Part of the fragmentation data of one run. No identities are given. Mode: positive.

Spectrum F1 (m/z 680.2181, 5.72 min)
               MZ RelativeIntensity
-----------------------------------
          138.090                 3
          335.041                 2
          344.172                 2
          394.095                 2
          402.179                 2
          406.092                 3
          407.102                 4
          410.088                 4
          451.092                 2
          453.105                 4
          466.114                 7
          467.126                 5
          468.092                 6
          484.124                 5
          486.101                 2
          487.113                 2
          512.119                 3
          525.125                51
          526.133                 9
          527.104                 8
          528.112                12
          542.128                22
          543.136                27
          545.114                24
          575.169                 2
          648.192                 6
          649.197                 5
          680.218               100

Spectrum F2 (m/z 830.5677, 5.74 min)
               MZ RelativeIntensity
-----------------------------------
           81.069                 5
           93.069                 5
           95.084                 6
          105.069                 6
          107.084                 9
          119.084                 6
          145.099                 9
          147.115                 6
          157.099                 8
          159.115                 7
          171.115                 5
          183.115                 5
          185.130                 5
          197.130                 8
          199.146                 9
          209.130                 7
          213.161                14
          227.140                 8
          243.135                 6
          245.150                 6
          307.238                 6
          325.248                 9
          335.233                12
          353.243                46
          371.253                49
          389.263                47
          407.274               100
          424.300                 8

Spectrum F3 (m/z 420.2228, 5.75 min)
               MZ RelativeIntensity
-----------------------------------
           57.069                 2
           71.085                 5
           85.100                 2
          106.064                 4
          120.079                 2
          124.074                 4
          130.064                47
          136.074                 4
          149.022                 4
          164.069                 4
          166.084                57
          180.100                13
          221.105                 3
          222.113                 4
          235.120                 8
          236.128                 3
          249.135                 2
          277.129                 3
          280.117                 9
          287.208                 2
          291.167                15
          295.140               100
          303.166                 8

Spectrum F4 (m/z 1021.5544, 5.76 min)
               MZ RelativeIntensity
-----------------------------------
           81.069                16
           93.069                11
           95.084                13
          105.069                12
          107.084                15
          119.084                15
          126.020               100
          133.100                14
          145.099                13
          147.115                13
          157.099                14
          159.115                22
          185.130                14
          199.145                18
          208.061                17
          209.130                28
          213.161                17
          227.140                26
          319.237                28
          337.248                67
          355.258                11
          462.261                94
          463.264                14
          464.271                13
          480.271                55
          498.282                80
          516.292                37
          533.320                37

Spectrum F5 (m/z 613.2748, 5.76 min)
               MZ RelativeIntensity
-----------------------------------
           81.069                10
           93.069                 6
           95.084                10
          105.069                11
          107.084                10
          109.100                 7
          119.084                11
          126.020                72
          131.084                 6
          133.100                 8
          145.099                 8
          157.099                11
          159.115                12
          171.115                 8
          183.114                 8
          185.130                11
          199.146                13
          208.061                14
          209.130                22
          213.161                11
          227.140                17
          227.176                 9
          319.238                20
          337.248                39
          462.261               100
          480.271                52
          498.282                38
          516.292                18

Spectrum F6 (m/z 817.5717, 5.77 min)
               MZ RelativeIntensity
-----------------------------------
           67.053                 6
           81.069                14
           91.053                 5
           93.069                11
           95.084                10
          105.069                17
          107.084                14
          109.100                 8
          119.084                10
          121.100                 9
          131.084                10
          133.100                15
          135.115                 9
          145.099                15
          147.115                14
          149.131                 5
          157.099                 5
          159.115                27
          161.131                13
          173.130                 8
          185.130                 7
          199.146                 9
          213.161                 8
          319.238                 5
          337.248                13
          355.258               100
          373.269                96
          391.278                24

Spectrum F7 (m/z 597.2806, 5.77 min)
               MZ RelativeIntensity
-----------------------------------
           67.053                 4
           81.069                 9
           85.064                 4
           93.069                 7
           95.084                 7
          105.069                 5
          107.084                 9
          109.100                 5
          119.084                 7
          121.100                 7
          126.020                40
          133.100                 7
          135.115                 6
          145.099                 5
          147.115                 7
          149.131                 6
          159.115                 6
          161.130                 6
          175.146                 7
          177.125                 3
          189.161                 4
          201.161                13
          208.061                 7
          215.176                 9
          321.253                 5
          339.263                 8
          464.277               100
          482.287                19

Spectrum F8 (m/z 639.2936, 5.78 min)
               MZ RelativeIntensity
-----------------------------------
          120.079                 4
          124.074                 9
          148.074                 3
          166.084                 3
          209.125                 4
          213.100                 3
          214.143                 4
          227.115                 5
          229.131                 5
          241.130                 7
          242.138                 5
          255.145                 3
          259.142                 4
          269.125                 4
          270.132                 3
          271.140                 4
          273.156                17
          288.142                 3
          301.151               100
          302.156                 4
          353.145                 5
          371.156                 6
          413.165                 7
          429.160                12
          431.176                44
          603.271                 4
          621.282                 5
          639.291                13

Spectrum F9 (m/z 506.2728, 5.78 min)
               MZ RelativeIntensity
-----------------------------------
           67.053                 5
           79.053                 5
           81.069                12
           93.069                 9
           95.084                12
          105.069                13
          107.084                12
          109.100                 6
          119.084                13
          121.100                 7
          131.084                 7
          133.100                11
          135.115                 5
          145.099                12
          147.115                 8
          157.099                 6
          159.115                12
          161.131                 4
          171.114                 6
          173.130                 4
          185.130                 6
          199.146                 8
          211.145                 5
          213.161                11
          227.176                 4
          337.248                 6
          355.258               100
          373.269               100

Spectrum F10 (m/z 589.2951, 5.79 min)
               MZ RelativeIntensity
-----------------------------------
          108.080                 5
          121.087                 3
          173.105                 3
          211.120                 8
          224.128                 4
          253.131                 4
          255.110                 3
          297.121                 5
          299.136                13
          301.151                14
          304.140                 3
          318.156                12
          331.166                 4
          332.171                 8
          333.179                47
          346.187                98
          348.203                31
          386.182                 3
          392.190                11
          404.191                 4
          405.200                10
          406.207                22
          421.230                 5
          447.209                 4
          464.212                88
          465.220                39
          466.229                 6
          589.294               100

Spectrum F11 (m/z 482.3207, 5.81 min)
               MZ RelativeIntensity
-----------------------------------
           67.054                 5
           75.025               100
           81.069                 9
           92.052                22
           93.069                 7
           95.084                10
          105.069                 7
          107.084                 9
          109.100                 6
          119.084                 7
          121.100                 6
          126.020                13
          131.084                 5
          133.100                 7
          145.100                 7
          147.115                 6
          157.100                 5
          159.115                 9
          161.131                 7
          185.130                 5
          208.061                 5
          337.249                 8
          359.155                 6
          411.284                 7
          428.293                17
          429.294                13
          446.303                23
          464.269                14

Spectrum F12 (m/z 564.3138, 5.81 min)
               MZ RelativeIntensity
-----------------------------------
           67.053                 6
           81.069                10
           93.069                10
           95.084                14
          105.069                11
          107.084                12
          109.100                 6
          119.084                11
          121.100                 6
          131.084                 6
          133.100                 8
          145.100                14
          147.115                 7
          159.115                16
          161.130                 7
          171.115                 7
          173.130                 5
          185.130                 6
          199.146                 8
          213.161                12
          227.177                 8
          241.192                 6
          255.208                 7
          367.294                 7
          413.299               100
          431.310                86
          466.346                 6
          484.356                 7

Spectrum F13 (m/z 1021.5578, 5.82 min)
               MZ RelativeIntensity
-----------------------------------
           81.069                12
           93.069                10
           95.084                10
          105.069                12
          107.084                14
          119.084                10
          126.020               100
          133.100                13
          145.099                13
          157.099                15
          159.115                21
          171.114                10
          185.130                14
          199.146                20
          208.061                16
          209.130                30
          211.146                11
          213.161                18
          227.140                23
          227.174                12
          319.237                36
          337.248                61
          462.261                96
          463.264                10
          480.271                57
          498.282                85
          516.292                37
          533.319                38

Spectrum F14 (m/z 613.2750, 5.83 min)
               MZ RelativeIntensity
-----------------------------------
           81.069                 9
           93.069                 7
           95.084                 9
          105.069                 9
          107.084                 9
          119.084                 8
          126.020                65
          131.084                 7
          133.100                 7
          145.099                10
          157.099                11
          159.115                10
          171.115                 8
          183.115                 6
          185.130                 8
          199.146                11
          208.061                13
          209.130                19
          211.146                 6
          213.161                11
          227.140                16
          227.176                 7
          319.238                19
          337.248                36
          462.261               100
          480.272                57
          498.282                43
          516.292                17

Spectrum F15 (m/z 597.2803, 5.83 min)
               MZ RelativeIntensity
-----------------------------------
           67.053                 3
           81.069                 7
           85.064                 3
           93.069                 6
           95.084                 7
          105.069                 6
          107.084                 8
          109.100                 5
          119.084                 6
          121.100                 6
          126.020                39
          133.100                 7
          135.115                 6
          145.099                 5
          147.115                 6
          149.131                 5
          159.115                 5
          161.130                 6
          175.146                 5
          177.125                 3
          185.130                 3
          201.161                10
          208.061                 8
          215.177                 8
          321.253                 5
          339.264                 7
          464.277               100
          482.287                19

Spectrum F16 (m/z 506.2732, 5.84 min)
               MZ RelativeIntensity
-----------------------------------
           67.053                 4
           79.053                 5
           81.069                12
           93.069                 9
           95.084                12
          105.069                12
          107.084                15
          109.100                 6
          119.084                12
          121.100                 7
          131.084                 7
          133.100                11
          135.115                 5
          143.084                 5
          145.099                15
          147.115                 7
          157.099                 5
          159.115                13
          161.131                 6
          171.115                 6
          173.130                 5
          185.130                 6
          199.146                 8
          213.161                12
          227.176                 5
          241.192                 4
          355.258               100
          373.269                85

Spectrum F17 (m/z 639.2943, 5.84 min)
               MZ RelativeIntensity
-----------------------------------
          124.074                 7
          138.090                 3
          148.074                 3
          166.084                 3
          180.100                 3
          209.126                 4
          213.100                 3
          214.143                 6
          227.115                 6
          229.131                 6
          241.131                 5
          242.138                 5
          255.146                 3
          259.140                 4
          269.126                 4
          271.141                 3
          273.156                15
          285.120                 3
          287.135                 3
          301.151               100
          353.143                 5
          371.155                 3
          413.165                 7
          429.160                12
          431.176                36
          603.270                 4
          621.282                 4
          639.293                14

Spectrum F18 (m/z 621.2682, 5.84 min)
               MZ RelativeIntensity
-----------------------------------
          106.064                18
          148.074               100
          164.051                 9
          164.068                28
          165.077                14
          166.030                14
          166.084                28
          180.046                15
          180.100                81
          182.079                13
          208.040                13
          227.115                 9
          229.131                67
          269.125                10
          271.141                30
          273.156                34
          289.097                29
          289.154                57
          291.166                30
          305.182                33
          331.106                88
          331.160                12
          333.122                22
          365.151                10
          378.159                15
          436.162                12
          496.182                47
          621.263                30

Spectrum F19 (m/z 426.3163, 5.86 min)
               MZ RelativeIntensity
-----------------------------------
           67.054                 4
           81.069                 8
           91.053                 4
           93.069                 8
           95.084                 8
           99.043                 4
          105.069                11
          107.084                10
          109.100                 4
          119.084                10
          121.100                 6
          131.084                 6
          133.100                10
          135.115                 4
          145.100                 9
          147.115                 7
          157.099                 5
          159.115                 9
          161.130                 6
          171.115                 4
          173.130                 5
          185.130                 4
          199.145                 5
          213.161                 6
          261.181                 4
          337.248                 6
          355.258               100
          373.269                66

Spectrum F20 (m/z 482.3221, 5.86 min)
               MZ RelativeIntensity
-----------------------------------
           67.054                 4
           75.025               100
           81.069                 5
           92.052                23
           93.069                 5
           95.084                 6
          105.069                 6
          107.084                 6
          119.084                 5
          121.100                 4
          126.020                 6
          131.084                 3
          133.100                 5
          135.115                 3
          145.100                 5
          147.115                 5
          157.099                 3
          159.115                 6
          161.130                 3
          171.115                 3
          213.161                 3
          337.248                 6
          411.284                 3
          428.293                19
          429.295                 5
          434.323                 4
          446.303                13
          464.321                16

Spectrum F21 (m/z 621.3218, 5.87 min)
               MZ RelativeIntensity
-----------------------------------
          106.064                16
          124.074                 4
          148.074                66
          151.061                 4
          164.069                16
          165.076                19
          166.084                16
          174.053                 9
          180.100               100
          182.079                 6
          208.040                 4
          229.131                16
          257.125                 4
          271.141                 9
          273.156                13
          289.097                 7
          289.152                46
          291.166                 7
          299.136                 4
          305.182                42
          331.107                18
          331.161                15
          333.122                 6
          349.171                 4
          371.156                 6
          378.159                 5
          496.179                12
          621.318                 9

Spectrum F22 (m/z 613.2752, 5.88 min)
               MZ RelativeIntensity
-----------------------------------
           81.069                 8
           95.084                 8
          105.069                11
          107.084                10
          119.084                10
          126.020                67
          131.084                 6
          133.100                 6
          145.099                10
          147.115                 8
          157.099                12
          159.115                14
          171.115                 9
          183.115                 8
          185.130                10
          199.146                13
          208.061                16
          209.130                22
          211.146                 7
          213.161                12
          227.140                18
          227.175                 8
          319.238                21
          337.248                36
          462.261               100
          480.272                60
          498.282                43
          516.292                18

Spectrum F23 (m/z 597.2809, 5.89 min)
               MZ RelativeIntensity
-----------------------------------
           67.053                 4
           81.069                 8
           85.064                 4
           93.069                 8
           95.084                10
          105.069                 6
          107.084                10
          109.100                 6
          119.084                 7
          121.100                 8
          126.020                45
          131.084                 4
          133.100                 9
          135.115                 7
          145.099                 5
          147.115                 9
          149.130                 6
          159.115                 6
          161.131                 6
          175.146                 6
          177.125                 4
          201.161                13
          208.061                 8
          215.177                 9
          321.254                 7
          339.263                 8
          464.277               100
          482.287                17

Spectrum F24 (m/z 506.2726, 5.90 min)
               MZ RelativeIntensity
-----------------------------------
           67.053                 5
           81.069                12
           93.069                 8
           95.084                11
          105.069                12
          107.084                12
          109.100                 7
          119.084                13
          121.100                 5
          131.084                 6
          133.099                11
          135.115                 5
          145.099                12
          147.115                 8
          157.099                 6
          159.115                11
          161.131                 5
          171.115                 5
          185.130                 6
          187.146                 4
          199.145                 7
          213.161                 9
          227.177                 5
          241.192                 4
          245.150                 4
          337.248                 5
          355.258               100
          373.269                87

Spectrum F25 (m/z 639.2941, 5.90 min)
               MZ RelativeIntensity
-----------------------------------
          124.074                 7
          148.074                 3
          164.069                 3
          166.084                 4
          214.143                 4
          227.115                 5
          229.131                 5
          241.131                 5
          242.138                 4
          243.146                 4
          259.141                 3
          269.125                 5
          271.139                 3
          273.156                15
          287.135                 3
          289.151                 3
          301.151               100
          302.155                 3
          353.144                 4
          371.155                 5
          413.165                 8
          429.161                 7
          430.192                 4
          431.176                31
          462.259                 3
          603.269                 4
          621.283                 5
          639.293                13

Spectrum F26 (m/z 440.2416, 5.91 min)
               MZ RelativeIntensity
-----------------------------------
           67.053                 5
           79.053                 4
           81.069                13
           91.053                 4
           93.069                13
           95.084                15
          105.069                 7
          107.084                13
          109.100                 8
          119.084                 6
          121.100                11
          124.041                11
          133.099                 8
          135.115                22
          145.099                 3
          147.115                13
          149.131                 7
          161.131                15
          173.131                 6
          187.146                11
          243.208               100
          271.202                 9
          289.213                17
          317.207                12
          351.228                 4
          369.238                 6
          387.248                14
          440.241                50

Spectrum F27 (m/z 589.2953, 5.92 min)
               MZ RelativeIntensity
-----------------------------------
           70.064                 4
           81.069                 3
          108.080                 3
          120.079                 4
          211.121                 6
          213.121                 4
          253.131                 4
          297.121                 3
          299.135                11
          301.151                 9
          303.133                 3
          318.157                14
          331.165                 6
          332.171                 9
          333.179                46
          345.181                 3
          346.187                86
          348.203                30
          392.192                 9
          404.192                 5
          405.199                 8
          406.207                25
          421.231                 6
          447.213                 3
          464.212                82
          465.220                41
          466.226                 5
          589.295               100

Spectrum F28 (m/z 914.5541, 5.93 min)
               MZ RelativeIntensity
-----------------------------------
           55.054                 5
           81.069                 9
           93.069                 7
           95.084                 9
          105.069                 9
          107.084                12
          119.084                11
          121.100                 5
          131.084                 4
          133.100                 7
          135.115                 6
          145.099                10
          147.115                 6
          159.115                10
          161.131                 6
          171.115                 5
          185.130                 5
          199.146                 6
          213.161                12
          227.177                 5
          247.166                 5
          337.248                 6
          355.258               100
          356.261                 5
          373.269                92
          374.272                 4
          391.279                11
          408.305                25

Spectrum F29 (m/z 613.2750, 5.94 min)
               MZ RelativeIntensity
-----------------------------------
           81.069                 8
           93.069                 7
           95.084                 7
          105.069                10
          107.084                12
          119.084                 9
          126.020                70
          131.084                 7
          133.099                 8
          143.084                 7
          145.099                 9
          157.099                10
          159.115                12
          183.115                 7
          185.130                11
          199.146                11
          208.061                13
          209.130                23
          211.146                 7
          213.161                10
          227.140                19
          227.176                 8
          319.238                22
          337.248                37
          462.261               100
          480.271                63
          498.282                48
          516.292                20

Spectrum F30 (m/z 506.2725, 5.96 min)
               MZ RelativeIntensity
-----------------------------------
           55.054                 4
           67.053                 5
           79.053                 5
           81.069                11
           91.053                 5
           93.069                 9
           95.084                13
          105.069                13
          107.084                14
          109.100                 6
          119.084                12
          121.100                 7
          131.084                 6
          133.100                10
          135.115                 5
          145.099                12
          147.115                 8
          157.099                 6
          159.115                11
          161.130                 6
          171.115                 6
          185.130                 6
          199.146                 7
          213.161                11
          227.176                 5
          337.248                 6
          355.258               100
          373.269                86

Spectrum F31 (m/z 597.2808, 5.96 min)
               MZ RelativeIntensity
-----------------------------------
           67.053                 3
           81.069                 7
           85.064                 3
           93.069                 5
           95.084                 7
          105.069                 5
          107.084                 8
          109.100                 5
          119.084                 6
          121.100                 7
          126.020                39
          131.084                 3
          133.100                 7
          135.115                 6
          145.099                 5
          147.115                 6
          149.131                 5
          159.115                 5
          161.131                 6
          175.146                 6
          177.125                 4
          201.161                11
          208.061                 7
          215.177                 7
          321.254                 6
          339.264                 8
          464.277               100
          482.288                19

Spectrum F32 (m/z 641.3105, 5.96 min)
               MZ RelativeIntensity
-----------------------------------
           55.054                 3
          124.074                 5
          126.020                 6
          162.089                 5
          180.100                12
          214.143                 6
          227.115                 7
          229.131                 7
          241.130                 7
          242.139                 6
          243.146                 4
          257.125                 5
          259.142                 4
          269.126                 5
          271.141                 3
          273.156                14
          301.151               100
          302.155                 8
          303.166                 5
          328.138                 4
          329.146                 3
          371.156                 3
          429.159                12
          431.176                23
          462.261                 6
          516.227                34
          623.292                 5
          641.303                15

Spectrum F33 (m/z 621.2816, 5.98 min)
               MZ RelativeIntensity
-----------------------------------
          148.074                31
          164.069                19
          166.084                 8
          180.100                40
          182.079                18
          189.100                12
          227.115                10
          229.131                23
          271.140                 9
          273.120                11
          273.156                16
          288.143                 9
          289.152                30
          299.136                 7
          301.151                53
          302.156                 9
          305.181                18
          315.130                13
          331.107                17
          331.162                 9
          414.173                15
          415.176                13
          428.176                18
          429.182                20
          466.191                14
          585.263                 9
          603.273                46
          621.281               100

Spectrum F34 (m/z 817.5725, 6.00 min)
               MZ RelativeIntensity
-----------------------------------
           79.053                 5
           81.069                 7
           91.053                 5
           93.069                 7
           95.084                 8
          105.069                10
          107.084                15
          109.100                 5
          119.084                13
          121.100                 7
          131.084                 5
          133.100                11
          135.115                 5
          145.099                10
          147.115                12
          157.099                 4
          159.115                11
          161.130                 7
          173.130                 4
          185.130                 5
          199.146                 6
          211.145                 5
          213.161                 8
          231.171                 4
          247.166                 8
          261.181                 5
          355.258                41
          373.268               100

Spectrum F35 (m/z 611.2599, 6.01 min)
               MZ RelativeIntensity
-----------------------------------
           95.084                 6
          119.084                 9
          126.020                72
          143.084                 7
          145.099                 8
          157.099                10
          159.115                 8
          169.099                10
          180.100                11
          183.115                10
          185.130                 9
          197.131                 8
          199.146                 9
          208.062                20
          209.130                10
          211.146                 8
          225.161                 7
          227.140                18
          235.145                16
          253.156                11
          317.223                17
          335.233                53
          353.243                16
          460.245                42
          478.256               100
          496.267                26
          514.277                63
          531.305                20

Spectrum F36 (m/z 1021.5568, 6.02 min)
               MZ RelativeIntensity
-----------------------------------
           81.069                10
           95.084                10
          105.069                10
          107.084                12
          119.084                10
          126.020                86
          133.100                10
          145.099                11
          157.099                12
          159.115                15
          171.115                 9
          183.115                 9
          185.130                12
          199.146                19
          208.061                21
          209.130                27
          211.146                 9
          213.161                14
          227.140                23
          227.176                11
          319.238                32
          337.248                62
          462.261               100
          480.271                47
          498.282                87
          516.292                39
          533.318                44
          613.272                 9

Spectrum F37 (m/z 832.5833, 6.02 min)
               MZ RelativeIntensity
-----------------------------------
           81.069                12
           93.069                10
           95.084                10
          105.069                13
          107.084                16
          119.084                18
          121.100                 9
          133.100                15
          145.099                18
          147.115                13
          157.099                12
          159.115                16
          161.131                10
          185.130                 9
          199.145                11
          211.146                10
          213.161                14
          247.166                 8
          335.232                14
          353.243                56
          355.259                41
          371.253                93
          373.269               100
          389.263                28
          391.279                11
          407.274                36
          424.300                66
          426.316                20

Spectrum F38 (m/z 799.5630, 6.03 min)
               MZ RelativeIntensity
-----------------------------------
           79.053                 5
           81.069                 8
           91.053                 5
           93.069                 7
           95.084                 8
          105.069                 9
          107.084                13
          109.100                 5
          119.084                11
          121.100                 8
          126.020                 5
          131.084                 5
          133.100                10
          135.115                 4
          145.099                 9
          147.115                10
          159.115                 8
          161.131                 6
          185.130                 5
          199.146                 5
          211.146                 6
          213.161                 7
          247.166                 7
          249.182                 8
          261.182                 4
          355.259                35
          373.269               100
          374.195                18

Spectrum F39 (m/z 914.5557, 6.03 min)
               MZ RelativeIntensity
-----------------------------------
           81.069                 7
           93.069                 6
           95.084                 8
          105.069                 9
          107.084                11
          119.084                 8
          121.100                 5
          131.084                 5
          133.100                 8
          135.115                 4
          145.100                10
          147.115                 8
          157.099                 4
          159.115                10
          161.131                 4
          171.115                 5
          199.146                 7
          211.145                 4
          213.161                11
          227.176                 5
          241.192                 4
          247.166                 5
          337.249                 5
          355.258                85
          373.269               100
          391.279                 9
          408.305                19
          426.315                 7

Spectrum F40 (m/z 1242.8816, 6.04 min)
               MZ RelativeIntensity
-----------------------------------
           81.069                 5
           93.069                 4
           95.084                 5
          105.069                 6
          107.084                10
          109.100                 3
          119.084                 8
          121.100                 4
          133.100                 8
          135.115                 4
          145.099                 8
          147.115                10
          157.099                 3
          159.115                 9
          161.131                 7
          199.146                 4
          211.146                 5
          213.161                 7
          231.171                 4
          247.166                 8
          261.182                 5
          337.248                 4
          355.258                42
          373.269               100
          391.279                 8
          426.316                23
          799.561                 4
          817.571                 8

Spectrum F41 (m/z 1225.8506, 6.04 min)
               MZ RelativeIntensity
-----------------------------------
           81.069                 5
           93.069                 5
           95.084                 6
          105.069                 7
          107.084                10
          109.100                 4
          119.084                 8
          121.100                 5
          131.084                 4
          133.100                 8
          135.115                 4
          145.099                 9
          147.115                10
          159.115                 9
          161.131                 5
          185.130                 4
          187.146                 3
          199.146                 5
          211.145                 5
          213.161                 7
          231.172                 4
          245.150                 4
          247.166                10
          261.182                 5
          337.248                 4
          355.259                42
          373.269               100
          391.279                 4

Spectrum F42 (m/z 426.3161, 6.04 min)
               MZ RelativeIntensity
-----------------------------------
           67.053                 4
           79.053                 4
           81.069                 6
           91.053                 6
           93.069                 6
           95.084                 7
          105.069                11
          107.084                14
          109.100                 6
          119.084                13
          121.100                 6
          131.084                 4
          133.100                11
          145.100                10
          147.115                15
          157.100                 4
          159.115                 9
          161.131                 9
          185.130                 5
          199.146                 5
          211.145                 4
          213.162                 7
          247.166                 6
          261.182                 5
          337.246                 4
          355.259                61
          373.269               100
          391.280                 4

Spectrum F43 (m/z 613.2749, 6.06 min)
               MZ RelativeIntensity
-----------------------------------
           81.069                 8
           95.084                 8
          105.069                10
          107.084                 9
          119.084                 9
          126.020                66
          133.100                 6
          143.084                 6
          145.099                 8
          147.115                 6
          157.099                10
          159.115                12
          171.115                 7
          183.115                 6
          185.130                11
          199.146                13
          208.061                13
          209.130                19
          211.146                 6
          213.161                11
          227.140                18
          227.176                 7
          319.238                20
          337.248                36
          462.261               100
          480.271                60
          498.282                43
          516.292                18

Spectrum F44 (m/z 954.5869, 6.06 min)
               MZ RelativeIntensity
-----------------------------------
           81.069                13
           93.069                 8
           95.084                13
          105.069                11
          107.084                16
          109.100                 9
          119.084                16
          121.100                 8
          133.100                16
          145.099                14
          147.115                12
          157.099                 8
          159.115                16
          161.130                10
          171.115                 7
          173.131                 6
          185.130                 7
          199.146                 6
          213.161                10
          229.156                 8
          355.258                47
          373.269                76
          391.278                 6
          395.289                23
          413.300               100
          426.316                13
          431.310                 6
          448.336                23

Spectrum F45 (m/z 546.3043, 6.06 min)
               MZ RelativeIntensity
-----------------------------------
           55.054                 5
           69.069                 4
           81.069                 7
           93.069                 5
           95.084                11
           97.100                 5
          105.069                 6
          107.084                 9
          109.100                 8
          119.084                11
          121.100                 5
          133.100                 9
          145.100                 7
          147.115                 5
          157.099                 5
          159.115                 8
          161.130                 5
          169.099                 4
          171.115                 5
          173.130                 4
          185.130                 4
          197.130                 4
          229.156                 9
          243.171                 4
          269.187                 5
          395.289                23
          413.300               100
          431.310                 7

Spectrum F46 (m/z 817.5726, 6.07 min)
               MZ RelativeIntensity
-----------------------------------
           79.053                 4
           81.069                 6
           91.053                 4
           93.069                 6
           95.084                 7
          105.069                 9
          107.084                11
          109.100                 4
          119.084                11
          121.100                 5
          131.084                 5
          133.100                 9
          135.115                 3
          145.099                10
          147.115                11
          157.099                 4
          159.115                10
          161.130                 5
          173.131                 3
          185.130                 5
          199.146                 5
          211.145                 4
          213.161                 8
          245.150                 4
          247.166                 6
          261.182                 4
          355.258                62
          373.269               100

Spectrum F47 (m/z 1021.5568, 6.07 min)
               MZ RelativeIntensity
-----------------------------------
           81.069                 9
           95.084                10
          105.069                10
          107.084                13
          119.084                11
          126.020                91
          133.100                11
          145.100                10
          147.115                 8
          157.099                12
          159.115                16
          171.115                11
          185.130                11
          199.146                16
          208.061                19
          209.130                28
          211.145                 8
          213.161                14
          227.140                23
          227.176                11
          319.238                29
          337.248                58
          462.261               100
          480.272                48
          498.282                96
          516.292                42
          533.319                44
          613.275                11

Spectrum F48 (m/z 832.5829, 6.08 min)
               MZ RelativeIntensity
-----------------------------------
           81.069                12
           93.069                10
           95.084                14
          105.069                11
          107.084                15
          119.084                15
          121.100                 8
          133.100                12
          145.100                18
          147.115                15
          157.099                11
          159.115                16
          185.130                 9
          197.131                10
          199.146                11
          211.146                 9
          213.161                16
          245.150                 9
          335.232                10
          353.243                50
          355.259                81
          371.253                64
          373.269               100
          389.264                39
          391.279                10
          407.274                35
          424.300                34
          426.316                26

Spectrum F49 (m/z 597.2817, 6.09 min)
               MZ RelativeIntensity
-----------------------------------
           81.069                 6
           83.084                 4
           93.069                 4
           95.084                 5
          105.069                 4
          107.084                 6
          119.084                 5
          120.079                 5
          121.100                 4
          126.020                27
          133.100                 5
          135.115                 4
          138.090                 5
          145.099                 4
          147.115                 5
          161.131                 6
          175.146                 5
          180.100               100
          181.103                 7
          201.161                 8
          208.061                 5
          215.177                 5
          304.169                 4
          305.182                12
          321.254                 4
          339.263                 6
          464.277                62
          482.288                11

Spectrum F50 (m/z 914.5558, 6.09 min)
               MZ RelativeIntensity
-----------------------------------
           67.054                 3
           81.069                 6
           93.069                 4
           95.084                 6
          105.069                 6
          107.084                 8
          119.084                 6
          121.100                 4
          133.100                 8
          135.115                 4
          145.099                 7
          147.115                 6
          157.099                 4
          159.115                 7
          161.131                 5
          173.131                 3
          185.131                 5
          199.146                 7
          213.161                 9
          245.150                 4
          247.167                 5
          261.182                 3
          337.247                 5
          355.259                85
          373.269               100
          391.280                11
          408.306                19
          426.316                 8

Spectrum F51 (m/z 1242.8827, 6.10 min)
               MZ RelativeIntensity
-----------------------------------
           81.069                 7
           93.069                 6
           95.084                 9
          105.069                10
          107.084                15
          109.100                 6
          119.084                12
          121.100                 7
          131.084                 5
          133.100                11
          135.115                 5
          145.099                13
          147.115                14
          159.115                12
          161.130                 9
          185.130                 7
          199.146                 7
          211.145                 6
          213.161                11
          227.176                 5
          247.166                 8
          261.182                 5
          337.248                 6
          355.258                57
          373.269               100
          391.279                 9
          426.315                28
          817.572                 8

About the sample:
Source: Mus musculus
Instrument: Q Exactive
Data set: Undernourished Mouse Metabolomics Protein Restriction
